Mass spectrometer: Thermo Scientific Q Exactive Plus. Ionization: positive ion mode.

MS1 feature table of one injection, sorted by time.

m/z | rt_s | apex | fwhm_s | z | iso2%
468.2490 | 516 | 5.6e5 | 4 | 1 | -
487.7904 | 518 | 3.3e6 | 8 | 2 | -
479.2771 | 518 | 1.8e6 | 6 | 2 | -
525.3431 | 519 | 2.2e6 | 3 | 2 | -
431.1912 | 519 | 1.8e6 | 4 | 1 | 3
1004.6209 | 519 | 1.7e6 | 3 | 1 | 16
476.2489 | 519 | 1.6e6 | 5 | 1 | -
452.2959 | 519 | 8.1e5 | 4 | 2 | -
563.3508 | 519 | 7.3e5 | 9 | 2 | -
510.3197 | 519 | 6.1e5 | 7 | 2 | -
453.1730 | 519 | 6.1e5 | 6 | 1 | -
378.2227 | 519 | 4.5e5 | 6 | 2 | -
513.8046 | 519 | 4.4e5 | 4 | 2 | -
251.1643 | 520 | 5.3e5 | 5 | 1 | -
443.7829 | 520 | 4.4e5 | 4 | 2 | -
384.7330 | 520 | 2.2e6 | 4 | 2 | -
333.1446 | 520 | 1.1e6 | 4 | 1 | -
768.4588 | 520 | 9.9e5 | 5 | 1 | 12
362.2223 | 520 | 9.0e5 | 4 | - | -
412.2846 | 520 | 5.2e5 | 3 | 1 | -
376.2198 | 520 | 5.2e5 | 4 | 2 | -
301.1184 | 520 | 4.9e5 | 4 | - | -
503.2938 | 521 | 1.4e6 | 10 | 2 | -
492.2851 | 521 | 8.4e5 | 4 | 2 | -
462.2673 | 522 | 5.7e5 | 4 | 1 | -
462.1970 | 523 | 5.0e5 | 13 | 1 | -
494.7807 | 523 | 4.4e5 | 9 | 2 | -
89.0597 | 524 | 8.9e5 | 158 | - | -
532.3331 | 524 | 5.2e5 | 6 | 2 | -
408.2698 | 524 | 4.9e5 | 3 | 2 | -
165.0912 | 524 | 4.4e5 | 5 | - | -
509.8037 | 525 | 3.1e6 | 7 | 2 | -
501.2903 | 525 | 1.9e6 | 6 | 2 | -
547.3564 | 525 | 1.2e6 | 5 | 2 | -
468.2495 | 525 | 7.9e5 | 4 | 1 | -
290.1422 | 525 | 7.2e5 | 5 | 1 | -
364.2231 | 525 | 6.0e5 | 4 | 1 | -
341.1473 | 525 | 4.3e5 | 3 | - | -
1048.6470 | 526 | 8.3e5 | 4 | 1 | 15
585.3640 | 526 | 6.3e5 | 9 | 2 | -
535.8176 | 526 | 5.3e5 | 4 | 2 | -
474.3088 | 527 | 7.3e5 | 4 | 2 | -
607.3122 | 527 | 7.0e5 | 4 | 1 | -
309.2273 | 528 | 2.9e6 | 10 | 1 | 2
326.2538 | 528 | 8.9e5 | 10 | 1 | -
514.2982 | 528 | 8.1e5 | 4 | 2 | -
400.2359 | 528 | 6.9e5 | 9 | 2 | -
406.7461 | 529 | 2.4e6 | 4 | 2 | -
525.3070 | 529 | 1.3e6 | 10 | 2 | -
398.2330 | 529 | 7.4e5 | 4 | 2 | -
384.2354 | 529 | 7.3e5 | 4 | - | -
812.4848 | 529 | 7.0e5 | 4 | 1 | 11
171.1493 | 530 | 1.7e6 | 649 | - | -
333.1447 | 530 | 1.1e6 | 4 | 1 | -
301.1185 | 530 | 8.1e5 | 4 | 1 | -
335.1603 | 531 | 1.5e6 | 4 | 1 | -
303.1341 | 531 | 5.4e5 | 14 | - | -
520.2752 | 532 | 9.3e5 | 5 | 1 | -
607.3771 | 532 | 5.5e5 | 9 | 2 | -
767.3495 | 532 | 4.6e5 | 5 | 1 | -
531.8168 | 532 | 3.1e6 | 6 | 2 | -
523.3035 | 532 | 1.8e6 | 5 | 2 | -
475.2176 | 532 | 1.5e6 | 4 | 1 | -
569.3708 | 532 | 1.0e6 | 4 | 2 | -
1092.6741 | 532 | 6.2e5 | 4 | 1 | -
557.8315 | 532 | 4.7e5 | 3 | 2 | -
496.3218 | 534 | 6.3e5 | 5 | 2 | -
331.1542 | 535 | 8.7e5 | 3 | 1 | -
536.3113 | 535 | 7.4e5 | 3 | 2 | -
281.1022 | 536 | 9.6e5 | 4 | 1 | -
506.2230 | 536 | 6.3e5 | 11 | 1 | -
547.3199 | 537 | 1.2e6 | 9 | 2 | -
303.1705 | 537 | 6.2e5 | 17 | 1 | -
324.2382 | 537 | 5.3e5 | 10 | 1 | -
267.1229 | 537 | 3.1e6 | 4 | 1 | -
422.2491 | 537 | 7.9e5 | 8 | 2 | -
285.1334 | 537 | 6.5e5 | 6 | 1 | -
249.1124 | 537 | 6.3e5 | 6 | 1 | -
428.7594 | 538 | 2.9e6 | 3 | 2 | -
379.5716 | 538 | 1.1e6 | 4 | 3 | -
390.9226 | 538 | 9.2e5 | 4 | 3 | -
420.2460 | 538 | 8.6e5 | 4 | 2 | -
385.2471 | 538 | 6.3e5 | 3 | 3 | -
856.5106 | 538 | 5.8e5 | 3 | 1 | -
406.2484 | 538 | 5.4e5 | 4 | - | -
1136.6998 | 538 | 5.3e5 | 4 | 1 | -
553.8301 | 539 | 3.0e6 | 6 | 2 | -
545.3164 | 539 | 1.6e6 | 5 | 2 | -
373.8961 | 539 | 1.0e6 | 4 | 3 | -
591.3834 | 539 | 8.7e5 | 4 | 2 | -
579.8445 | 539 | 4.3e5 | 4 | 2 | -
462.2672 | 540 | 5.0e5 | 7 | 1 | -
518.3350 | 541 | 6.7e5 | 4 | 2 | -
558.3244 | 541 | 5.6e5 | 4 | 2 | -
364.2231 | 542 | 5.2e5 | 4 | - | -
519.2432 | 544 | 1.1e6 | 5 | 1 | -
569.3330 | 544 | 1.0e6 | 10 | 2 | -
564.3014 | 544 | 6.8e5 | 4 | 1 | -
394.2469 | 545 | 3.1e6 | 3 | 3 | -
399.9224 | 545 | 2.8e6 | 3 | 3 | -
388.5713 | 545 | 2.0e6 | 3 | 3 | -
613.3963 | 545 | 8.2e5 | 2 | 2 | -
1180.7250 | 545 | 5.5e5 | 3 | 1 | -
560.8197 | 545 | 4.5e5 | 7 | 2 | -
575.8430 | 545 | 2.5e6 | 6 | 2 | -
567.3296 | 545 | 1.4e6 | 5 | 2 | -
444.2621 | 545 | 8.1e5 | 8 | 2 | -
450.7723 | 546 | 2.5e6 | 4 | 2 | -
442.2591 | 546 | 9.2e5 | 4 | 2 | -
333.1445 | 546 | 9.1e5 | 5 | 1 | -
301.1184 | 546 | 6.2e5 | 5 | 1 | -
580.3370 | 547 | 4.8e5 | 4 | 2 | -
540.3479 | 548 | 4.9e5 | 4 | 2 | -
591.3458 | 549 | 9.7e5 | 8 | 2 | -
362.1996 | 549 | 7.1e5 | 3 | 1 | -
403.2468 | 550 | 3.2e6 | 4 | 3 | -
635.4102 | 550 | 4.5e5 | 3 | 2 | -
597.8559 | 551 | 1.8e6 | 7 | 2 | -
255.0653 | 551 | 1.3e6 | 5 | 1 | -
589.3426 | 551 | 1.0e6 | 6 | 2 | -
410.2577 | 551 | 8.8e5 | 5 | 3 | -
468.3066 | 551 | 5.9e5 | 6 | 1 | -
472.7853 | 553 | 2.4e6 | 3 | 2 | -
464.2721 | 553 | 1.0e6 | 3 | 2 | -
466.2752 | 553 | 8.1e5 | 8 | 2 | -
550.2490 | 553 | 6.1e5 | 12 | - | -
563.2696 | 554 | 8.8e5 | 5 | 1 | -
505.2939 | 554 | 6.2e5 | 3 | - | -
184.1153 | 555 | 2.1e6 | 4 | 1 | 3
628.3821 | 556 | 4.0e6 | 7 | 2 | -
626.3791 | 556 | 2.9e6 | 4 | 2 | -
613.3589 | 556 | 9.4e5 | 7 | 2 | -
657.4221 | 556 | 5.1e5 | 2 | 2 | -
424.9329 | 557 | 2.0e6 | 6 | 3 | -
619.8689 | 557 | 1.4e6 | 6 | 2 | -
611.3557 | 557 | 9.6e5 | 5 | 2 | -
419.2576 | 557 | 7.3e5 | 5 | 3 | -
413.5819 | 557 | 7.1e5 | 5 | 3 | -
407.9063 | 557 | 4.9e5 | 5 | 3 | -
267.1380 | 557 | 1.2e6 | 4 | 1 | -
285.1485 | 557 | 7.2e5 | 4 | 1 | -
621.3281 | 558 | 5.6e5 | 4 | - | -
494.7983 | 561 | 2.4e6 | 4 | 2 | -
486.2851 | 561 | 1.2e6 | 4 | 2 | -
488.2880 | 561 | 9.0e5 | 8 | 2 | -
656.9055 | 562 | 4.0e6 | 4 | 2 | -
650.3953 | 562 | 3.1e6 | 7 | 2 | -
648.3923 | 562 | 2.3e6 | 4 | 2 | -
641.8821 | 562 | 1.2e6 | 6 | 2 | -
635.3717 | 562 | 8.1e5 | 8 | 2 | -
633.3689 | 562 | 7.7e5 | 6 | 2 | -
458.9696 | 562 | 5.6e5 | 3 | 3 | -
439.6085 | 562 | 3.3e6 | 7 | 3 | -
433.9331 | 562 | 1.2e6 | 6 | 3 | -
428.2575 | 562 | 1.1e6 | 5 | 3 | -
422.5816 | 562 | 8.7e5 | 4 | 3 | -
296.2068 | 562 | 4.8e5 | 10 | - | -
279.1803 | 563 | 8.0e5 | 10 | 1 | -
873.1068 | 563 | 5.0e5 | 4 | 3 | -
607.2955 | 564 | 9.2e5 | 5 | 1 | -
436.9292 | 564 | 6.9e5 | 3 | - | -
594.2754 | 564 | 6.1e5 | 14 | 1 | -
431.2539 | 564 | 4.6e5 | 3 | 3 | -
621.3281 | 565 | 8.0e5 | 4 | 1 | -
657.8859 | 566 | 5.6e5 | 8 | 2 | -
678.9185 | 566 | 3.3e6 | 3 | 2 | -
670.4051 | 566 | 1.8e6 | 3 | 2 | -
473.6452 | 566 | 6.4e5 | 3 | 3 | -
465.9513 | 566 | 4.8e5 | 3 | 3 | -
672.4083 | 567 | 2.9e6 | 6 | 2 | -
516.8112 | 567 | 2.6e6 | 4 | 2 | -
448.6083 | 567 | 1.8e6 | 5 | 3 | -
442.9327 | 567 | 1.8e6 | 5 | 3 | -
437.2572 | 567 | 1.4e6 | 4 | 3 | -
508.2982 | 567 | 1.2e6 | 4 | 2 | -
663.8950 | 567 | 1.2e6 | 6 | 2 | -
655.3813 | 567 | 6.9e5 | 5 | 2 | -
510.3012 | 568 | 1.2e6 | 5 | 2 | -
136.0215 | 568 | 9.2e5 | 16 | - | -
591.2787 | 568 | 8.7e5 | 6 | 1 | -
657.3846 | 568 | 8.5e5 | 7 | 1 | -
501.7879 | 568 | 5.2e5 | 5 | 2 | -
451.6049 | 569 | 1.0e6 | 3 | - | -
445.9293 | 569 | 7.4e5 | 3 | 3 | -
444.2680 | 569 | 6.2e5 | 6 | 3 | -
513.6571 | 569 | 5.2e5 | 8 | 3 | -
694.9227 | 569 | 1.3e6 | 7 | 1 | -
343.1656 | 569 | 1.2e6 | 4 | 1 | -
613.2994 | 569 | 1.1e6 | 7 | 1 | -
296.1625 | 569 | 9.0e5 | 3 | - | -
1181.6272 | 569 | 8.6e5 | 3 | 1 | -
679.3971 | 570 | 6.5e5 | 6 | 2 | -
700.9315 | 571 | 2.6e6 | 3 | 2 | -
692.4182 | 571 | 1.3e6 | 4 | 2 | -
685.9081 | 571 | 8.1e5 | 6 | 2 | -
488.3189 | 571 | 8.1e5 | 2 | 3 | -
480.6263 | 571 | 4.9e5 | 4 | 3 | -
88.0757 | 572 | 2.7e6 | 59 | - | -
463.2836 | 572 | 1.9e6 | 6 | 3 | -
694.4212 | 572 | 1.9e6 | 7 | 1 | -
457.6080 | 572 | 1.9e6 | 5 | 3 | -
451.9325 | 572 | 1.3e6 | 4 | 3 | -
84.0810 | 572 | 1.2e6 | 448 | - | -
458.9434 | 572 | 7.5e5 | 7 | 3 | -
589.3017 | 573 | 1.9e6 | 4 | 1 | -
651.3216 | 573 | 1.0e6 | 4 | 1 | -
530.3109 | 573 | 9.2e5 | 4 | 2 | -
638.3015 | 573 | 6.4e5 | 10 | - | -
695.3776 | 573 | 4.3e5 | 4 | - | -
538.8240 | 573 | 2.0e6 | 4 | 2 | -
466.2788 | 573 | 7.4e5 | 4 | - | -
460.6046 | 573 | 6.1e5 | 4 | 3 | -
532.3137 | 574 | 8.7e5 | 7 | 2 | -
222.1854 | 575 | 4.8e5 | 4 | - | -
731.4577 | 576 | 2.8e6 | 4 | 2 | -
722.9446 | 576 | 1.0e6 | 4 | 2 | -
503.3294 | 576 | 5.9e5 | 3 | - | -
714.4312 | 576 | 5.2e5 | 4 | 2 | -
477.9590 | 577 | 1.7e6 | 6 | 3 | -
466.6085 | 577 | 1.2e6 | 5 | 3 | -
716.4342 | 577 | 1.0e6 | 7 | 2 | -
291.1703 | 578 | 2.2e6 | 4 | 1 | -
472.2835 | 578 | 1.7e6 | 5 | 3 | -
473.6190 | 578 | 8.0e5 | 7 | 3 | -
480.9554 | 578 | 7.0e5 | 4 | - | -
475.2802 | 578 | 5.4e5 | 3 | 3 | -
569.3507 | 579 | 3.6e6 | 4 | 2 | -
560.8375 | 579 | 1.5e6 | 4 | 2 | -
552.3240 | 579 | 8.3e5 | 4 | 2 | -
753.4711 | 580 | 2.5e6 | 3 | 2 | -
129.0910 | 580 | 8.3e5 | 6 | - | -
744.9580 | 580 | 6.9e5 | 4 | 2 | -
517.6689 | 580 | 5.6e5 | 2 | 3 | -
83.0857 | 580 | 5.5e5 | 7 | - | -
509.9774 | 580 | 4.5e5 | 3 | 3 | -
488.2942 | 581 | 8.6e5 | 6 | 3 | -
554.3273 | 581 | 7.8e5 | 7 | 2 | -
695.3482 | 581 | 7.1e5 | 4 | 1 | -
492.6346 | 582 | 1.8e6 | 6 | 3 | -
486.9589 | 582 | 1.8e6 | 5 | 3 | -
481.2833 | 582 | 1.4e6 | 5 | 3 | -
738.4476 | 582 | 6.9e5 | 7 | 2 | -
682.3276 | 582 | 5.1e5 | 11 | 1 | -
333.0604 | 583 | 1.1e6 | 4 | 1 | -
495.6306 | 583 | 6.3e5 | 4 | - | -
489.9552 | 583 | 5.0e5 | 4 | 3 | -
343.1913 | 584 | 5.8e5 | 4 | 2 | -
591.3633 | 585 | 3.6e6 | 4 | 2 | -
775.4837 | 585 | 1.8e6 | 4 | 2 | -
582.8501 | 585 | 1.4e6 | 4 | 2 | -
574.3369 | 585 | 7.8e5 | 4 | 2 | -
412.2843 | 585 | 5.8e5 | 3 | - | -
766.9706 | 585 | 4.8e5 | 4 | 2 | -
291.1702 | 586 | 3.0e6 | 5 | 1 | -
98.5120 | 586 | 2.0e6 | 42 | - | -
507.3097 | 586 | 1.8e6 | 6 | 3 | -
501.6340 | 586 | 1.7e6 | 5 | 3 | -
495.9595 | 586 | 1.4e6 | 6 | 3 | -
760.4604 | 586 | 6.2e5 | 6 | 2 | -
166.0862 | 586 | 5.2e5 | 6 | - | -
576.3400 | 586 | 6.5e5 | 7 | 2 | -
309.0868 | 586 | 5.0e5 | 5 | - | -
502.9692 | 587 | 8.8e5 | 7 | 3 | -
510.3059 | 587 | 5.7e5 | 3 | - | -
504.6306 | 587 | 5.7e5 | 3 | 3 | -
756.4002 | 588 | 4.0e6 | 5 | 1 | 10
797.4967 | 588 | 1.5e6 | 4 | 2 | -
739.3737 | 588 | 5.8e5 | 4 | 1 | -
533.3226 | 589 | 6.4e5 | 3 | 1 | -
726.3535 | 589 | 4.6e5 | 10 | 1 | -
613.3765 | 590 | 3.0e6 | 4 | 2 | -
521.9851 | 590 | 1.8e6 | 6 | 3 | -
516.3105 | 590 | 1.7e6 | 4 | 3 | -
510.6349 | 590 | 1.3e6 | 6 | 3 | -
604.8631 | 590 | 1.2e6 | 4 | 2 | -
596.3500 | 590 | 6.5e5 | 4 | 2 | -
782.4735 | 590 | 5.3e5 | 6 | 2 | -
517.6446 | 591 | 1.1e6 | 6 | 3 | -
524.9814 | 591 | 6.9e5 | 3 | - | -
432.1863 | 591 | 5.5e5 | 4 | 1 | -
519.3063 | 591 | 4.4e5 | 3 | 3 | -
819.5101 | 592 | 1.1e6 | 4 | 2 | -
365.2045 | 592 | 8.8e5 | 5 | 2 | -
598.3532 | 592 | 6.8e5 | 7 | 2 | -
562.0303 | 592 | 4.6e5 | 2 | - | -
414.3001 | 593 | 9.6e5 | 4 | 1 | -
409.2308 | 593 | 5.5e5 | 4 | 2 | -
442.3162 | 594 | 1.2e6 | 4 | 1 | -
371.2580 | 594 | 7.0e5 | 4 | 1 | -
530.9848 | 594 | 1.9e6 | 4 | 3 | -
536.6604 | 594 | 1.7e6 | 6 | 3 | -
525.3101 | 594 | 1.5e6 | 5 | 3 | -
470.2283 | 594 | 7.1e5 | 4 | 1 | -
389.2685 | 594 | 5.9e5 | 4 | 1 | -
304.1579 | 594 | 5.7e5 | 4 | - | -
800.4265 | 595 | 3.7e6 | 4 | 1 | 11
635.3893 | 595 | 2.6e6 | 3 | 2 | -
626.8763 | 595 | 1.0e6 | 4 | 2 | -
532.3197 | 595 | 8.7e5 | 6 | 3 | -
539.6566 | 595 | 6.8e5 | 4 | - | -
618.3630 | 595 | 6.2e5 | 4 | 2 | -
533.9811 | 595 | 5.9e5 | 3 | 3 | -
783.3999 | 595 | 5.2e5 | 4 | 1 | -
429.6047 | 595 | 4.5e5 | 6 | 3 | -
841.5228 | 596 | 7.0e5 | 4 | 2 | -
293.1958 | 596 | 6.5e5 | 10 | 1 | -
621.3280 | 596 | 5.3e5 | 6 | 1 | -
413.0029 | 596 | 4.3e5 | 4 | - | -
292.1741 | 597 | 5.6e5 | 3 | - | -
551.3357 | 598 | 1.7e6 | 6 | 3 | -
545.6599 | 598 | 1.6e6 | 5 | 3 | -
620.3661 | 598 | 6.6e5 | 6 | 2 | -
539.9854 | 598 | 1.3e6 | 6 | 3 | -
546.9948 | 598 | 9.6e5 | 6 | 3 | -
653.4002 | 598 | 5.1e5 | 4 | 1 | -
554.3325 | 599 | 5.5e5 | 4 | - | -
476.2123 | 599 | 5.1e5 | 4 | 1 | -
564.6759 | 600 | 3.6e6 | 3 | 3 | -
657.4026 | 600 | 2.1e6 | 4 | 2 | -
444.2801 | 600 | 1.9e6 | 4 | 3 | -
387.2174 | 600 | 1.4e6 | 4 | 2 | -
407.2793 | 600 | 1.2e6 | 4 | 1 | -
863.5361 | 600 | 8.8e5 | 3 | 2 | -
648.8896 | 600 | 7.9e5 | 4 | 2 | -
423.7587 | 600 | 7.4e5 | 4 | 2 | -
424.0097 | 600 | 7.2e5 | 3 | - | -
428.2667 | 600 | 7.0e5 | 3 | - | -
428.0155 | 600 | 6.7e5 | 4 | 2 | -
378.7042 | 600 | 5.4e5 | 5 | 2 | -
440.7855 | 600 | 4.7e5 | 3 | 2 | -
432.2722 | 600 | 4.5e5 | 3 | 2 | -
441.0363 | 600 | 4.4e5 | 3 | - | -
571.6867 | 602 | 3.8e6 | 6 | 3 | -
431.2436 | 602 | 3.2e6 | 5 | 2 | -
844.4528 | 602 | 2.4e6 | 4 | 1 | 13
422.7303 | 602 | 1.6e6 | 5 | 2 | -
560.3358 | 602 | 1.5e6 | 5 | 3 | -
566.0113 | 602 | 1.4e6 | 6 | 3 | -
554.6611 | 602 | 1.2e6 | 5 | 3 | -
414.2169 | 602 | 9.6e5 | 4 | 2 | -
254.1586 | 602 | 4.7e5 | 3 | - | -
642.3791 | 602 | 5.1e5 | 8 | 2 | -
569.0078 | 602 | 4.4e5 | 3 | - | -
590.7020 | 603 | 4.0e6 | 4 | 3 | -
585.0265 | 603 | 3.9e6 | 4 | 3 | -
579.3510 | 603 | 2.9e6 | 4 | 3 | -
452.0425 | 603 | 1.4e6 | 3 | - | -
451.7919 | 603 | 1.4e6 | 3 | 2 | -
434.7654 | 603 | 1.2e6 | 4 | 2 | -
439.0219 | 603 | 1.1e6 | 4 | 2 | -
439.2728 | 603 | 9.8e5 | 4 | - | -
435.0161 | 603 | 9.1e5 | 4 | 1 | -
561.6707 | 603 | 8.9e5 | 6 | 3 | -
443.2785 | 603 | 8.1e5 | 4 | 2 | -
885.5490 | 603 | 7.9e5 | 4 | 2 | -
443.5295 | 603 | 7.4e5 | 4 | 1 | -
447.5352 | 603 | 7.3e5 | 4 | 2 | -
447.7862 | 603 | 6.0e5 | 4 | - | -
159.1168 | 603 | 4.5e5 | 4 | - | -
537.3891 | 603 | 4.4e5 | 3 | - | -
470.2282 | 604 | 5.6e5 | 4 | - | -
586.3621 | 605 | 3.9e6 | 6 | 3 | -
458.9553 | 605 | 2.5e6 | 3 | 3 | -
384.2954 | 605 | 2.1e6 | 11 | 1 | -
679.4155 | 605 | 1.5e6 | 3 | 2 | -
367.2690 | 605 | 1.2e6 | 10 | 1 | -
453.2798 | 605 | 6.0e5 | 6 | 3 | -
670.9024 | 605 | 5.4e5 | 4 | 2 | -
447.6044 | 605 | 4.6e5 | 6 | 3 | -
442.3161 | 605 | 4.5e5 | 3 | - | -
580.6867 | 606 | 1.4e6 | 6 | 3 | -
575.0111 | 606 | 1.4e6 | 5 | 3 | -
569.3363 | 606 | 1.2e6 | 5 | 3 | -
605.3776 | 607 | 3.9e6 | 4 | 3 | -
599.7021 | 607 | 3.4e6 | 4 | 3 | -
463.0493 | 607 | 3.4e6 | 3 | - | -
462.7985 | 607 | 3.2e6 | 3 | 2 | -
594.0266 | 607 | 2.9e6 | 4 | 3 | -
444.7436 | 607 | 2.8e6 | 4 | 2 | -
450.0287 | 607 | 1.8e6 | 3 | 2 | -
409.2306 | 607 | 1.7e6 | 5 | 2 | -
450.2795 | 607 | 1.6e6 | 4 | 1 | -
454.2852 | 607 | 1.5e6 | 4 | 2 | -
458.5419 | 607 | 1.5e6 | 3 | 2 | -
436.2303 | 607 | 1.4e6 | 5 | 2 | -
445.7719 | 607 | 1.3e6 | 4 | 2 | -
454.5361 | 607 | 1.2e6 | 4 | 1 | -
446.0229 | 607 | 1.2e6 | 4 | 1 | -
458.7927 | 607 | 1.1e6 | 4 | - | -
576.3458 | 607 | 9.0e5 | 6 | 3 | -
463.5508 | 607 | 7.0e5 | 3 | - | -
400.7174 | 607 | 6.5e5 | 6 | 2 | -
907.5628 | 607 | 6.2e5 | 3 | 2 | -
664.3923 | 607 | 4.7e5 | 6 | 2 | -
355.2632 | 608 | 1.9e6 | 4 | 1 | -
888.4793 | 608 | 1.5e6 | 4 | 1 | 13
392.2875 | 608 | 6.1e5 | 6 | 1 | -
601.0375 | 609 | 3.5e6 | 6 | 3 | -
473.6308 | 609 | 2.4e6 | 4 | 3 | -
595.3623 | 609 | 1.3e6 | 6 | 3 | -
